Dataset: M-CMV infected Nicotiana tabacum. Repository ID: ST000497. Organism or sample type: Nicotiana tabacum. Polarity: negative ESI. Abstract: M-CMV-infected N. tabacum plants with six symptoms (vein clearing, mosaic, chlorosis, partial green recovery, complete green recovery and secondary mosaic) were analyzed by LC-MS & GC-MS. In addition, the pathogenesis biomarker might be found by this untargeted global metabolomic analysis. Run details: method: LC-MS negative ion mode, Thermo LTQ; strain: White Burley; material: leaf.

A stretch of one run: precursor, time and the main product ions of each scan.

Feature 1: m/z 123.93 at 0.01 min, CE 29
ProductMz | 123.80 | 104.89 | 79.78 | 79.04 | 61.81 | 59.73
Height | 0.31 | 0.06 | 0.61 | 0.12 | 1.00 | 0.04

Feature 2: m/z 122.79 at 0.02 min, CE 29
ProductMz | 122.84 | 104.80 | 103.02 | 101.89 | 93.59 | 79.93 | 79.00 | 77.87 | 60.00
Height | 1.00 | 0.08 | 0.01 | 0.01 | 0.04 | 0.02 | 0.01 | 0.06 | 0.02

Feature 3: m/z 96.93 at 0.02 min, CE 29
ProductMz | 96.64 | 52.61
Height | 1.00 | 0.04

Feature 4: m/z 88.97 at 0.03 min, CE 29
ProductMz | 88.80 | 87.80
Height | 1.00 | 0.09

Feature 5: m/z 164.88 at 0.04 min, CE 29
ProductMz | 164.87 | 148.93 | 146.95 | 136.70 | 135.95 | 133.00 | 131.88 | 121.81 | 120.88 | 119.79 | 118.76 | 114.88 | 104.90 | 102.70 | 101.79 | 100.94 | 74.63 | 73.72
Height | 0.26 | 0.64 | 0.20 | 0.81 | 0.20 | 0.17 | 0.11 | 0.09 | 0.43 | 0.08 | 0.07 | 0.09 | 0.08 | 0.21 | 1.00 | 0.09 | 0.14 | 0.30

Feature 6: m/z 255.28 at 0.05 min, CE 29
ProductMz | 255.34 | 238.91 | 238.10 | 236.95 | 234.25 | 212.07 | 211.26 | 210.59 | 209.04 | 197.12 | 195.85 | 194.08 | 192.92 | 192.19 | 180.23 | 172.15 | 140.99
Height | 1.00 | 0.01 | 0.01 | 0.38 | 0.04 | 0.02 | 0.18 | 0.05 | 0.06 | 0.03 | 0.03 | 0.03 | 0.02 | 0.03 | 0.06 | 0.02 | 0.03

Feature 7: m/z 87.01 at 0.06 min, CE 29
ProductMz | 86.69
Height | 1.00

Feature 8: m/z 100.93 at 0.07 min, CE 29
ProductMz | 100.82 | 82.76 | 81.84 | 72.83
Height | 1.00 | 0.01 | 0.03 | 0.01

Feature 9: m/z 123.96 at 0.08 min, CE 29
ProductMz | 123.86 | 104.90 | 79.58 | 61.71
Height | 0.30 | 0.13 | 0.84 | 1.00

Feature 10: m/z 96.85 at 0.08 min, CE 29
ProductMz | 96.79 | 63.91 | 52.73
Height | 1.00 | 0.01 | 0.03

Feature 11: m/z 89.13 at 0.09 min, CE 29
ProductMz | 88.82 | 70.97
Height | 1.00 | 0.01

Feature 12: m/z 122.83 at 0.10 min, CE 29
ProductMz | 122.84 | 105.93 | 104.93 | 104.07 | 94.98 | 77.74 | 60.90
Height | 1.00 | 0.02 | 0.04 | 0.01 | 0.02 | 0.06 | 0.01

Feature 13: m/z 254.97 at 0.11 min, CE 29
ProductMz | 255.26 | 241.20 | 236.88 | 235.62 | 227.31 | 222.95 | 210.94 | 209.81 | 209.19 | 198.14 | 191.89 | 183.23 | 131.15 | 112.84 | 103.03 | 80.70
Height | 1.00 | 0.06 | 0.77 | 0.09 | 0.04 | 0.05 | 0.03 | 0.04 | 0.13 | 0.04 | 0.03 | 0.04 | 0.02 | 0.02 | 0.06 | 0.02

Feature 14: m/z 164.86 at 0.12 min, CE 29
ProductMz | 164.93 | 149.78 | 148.87 | 147.06 | 136.91 | 135.91 | 132.83 | 131.67 | 120.93 | 105.90 | 102.85 | 101.86 | 100.86 | 92.90 | 91.72 | 74.80 | 73.84 | 60.81
Height | 0.21 | 0.08 | 0.72 | 0.17 | 0.90 | 0.31 | 0.28 | 0.10 | 0.24 | 0.07 | 0.26 | 1.00 | 0.11 | 0.08 | 0.08 | 0.15 | 0.30 | 0.08

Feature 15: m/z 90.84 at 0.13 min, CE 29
ProductMz | 90.65 | 88.72
Height | 1.00 | 0.01

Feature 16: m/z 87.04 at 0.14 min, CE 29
ProductMz | 86.71 | 85.65
Height | 1.00 | 0.09

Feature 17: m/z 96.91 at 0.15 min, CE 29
ProductMz | 96.70 | 52.68
Height | 1.00 | 0.03

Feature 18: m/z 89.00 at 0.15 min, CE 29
ProductMz | 88.80 | 87.98
Height | 1.00 | 0.12

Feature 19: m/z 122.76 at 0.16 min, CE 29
ProductMz | 122.90 | 104.83 | 103.97 | 93.72 | 77.90 | 60.91 | 59.74
Height | 1.00 | 0.08 | 0.06 | 0.02 | 0.07 | 0.02 | 0.08

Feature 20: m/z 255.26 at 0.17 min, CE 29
ProductMz | 255.22 | 245.85 | 241.14 | 240.05 | 237.02 | 235.82 | 234.84 | 225.22 | 212.38 | 211.21 | 210.57 | 195.14 | 192.99 | 171.39 | 161.07 | 153.18 | 129.13 | 88.85
Height | 1.00 | 0.03 | 0.05 | 0.06 | 0.58 | 0.13 | 0.02 | 0.03 | 0.02 | 0.14 | 0.09 | 0.04 | 0.03 | 0.05 | 0.04 | 0.07 | 0.02 | 0.05

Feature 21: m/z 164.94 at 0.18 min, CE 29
ProductMz | 164.97 | 148.88 | 148.27 | 146.86 | 145.79 | 136.96 | 136.06 | 135.36 | 132.99 | 131.88 | 120.75 | 119.83 | 117.76 | 102.84 | 101.82 | 100.75 | 74.77 | 73.73
Height | 0.22 | 0.64 | 0.09 | 0.13 | 0.09 | 0.94 | 0.28 | 0.20 | 0.30 | 0.10 | 0.34 | 0.09 | 0.12 | 0.15 | 1.00 | 0.13 | 0.28 | 0.16

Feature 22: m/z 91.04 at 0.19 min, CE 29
ProductMz | 90.79 | 88.88 | 59.90
Height | 1.00 | 0.02 | 0.01

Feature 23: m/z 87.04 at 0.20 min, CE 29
ProductMz | 86.68 | 85.77
Height | 1.00 | 0.08

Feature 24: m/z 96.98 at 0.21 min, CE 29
ProductMz | 96.68 | 52.57
Height | 1.00 | 0.04

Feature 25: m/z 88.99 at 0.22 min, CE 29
ProductMz | 88.87 | 87.96
Height | 1.00 | 0.13

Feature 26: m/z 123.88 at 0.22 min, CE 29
ProductMz | 123.91 | 104.92 | 91.74 | 79.69 | 61.77
Height | 0.44 | 0.07 | 0.05 | 0.86 | 1.00

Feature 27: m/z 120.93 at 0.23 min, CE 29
ProductMz | 120.78 | 102.84 | 101.87 | 92.88 | 91.79 | 87.88 | 60.71
Height | 1.00 | 0.05 | 0.01 | 0.10 | 0.02 | 0.01 | 0.01

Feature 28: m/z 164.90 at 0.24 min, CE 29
ProductMz | 164.88 | 148.94 | 147.07 | 146.34 | 136.94 | 135.85 | 132.91 | 131.86 | 120.91 | 120.12 | 118.92 | 102.90 | 101.87 | 101.16 | 92.74 | 75.84 | 74.86 | 73.77
Height | 0.21 | 0.67 | 0.12 | 0.10 | 1.00 | 0.35 | 0.21 | 0.13 | 0.50 | 0.19 | 0.15 | 0.28 | 0.69 | 0.26 | 0.12 | 0.14 | 0.19 | 0.24

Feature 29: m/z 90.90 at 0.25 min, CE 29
ProductMz | 90.80 | 59.99
Height | 1.00 | 0.01

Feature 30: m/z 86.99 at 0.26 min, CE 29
ProductMz | 86.77 | 85.83
Height | 1.00 | 0.08
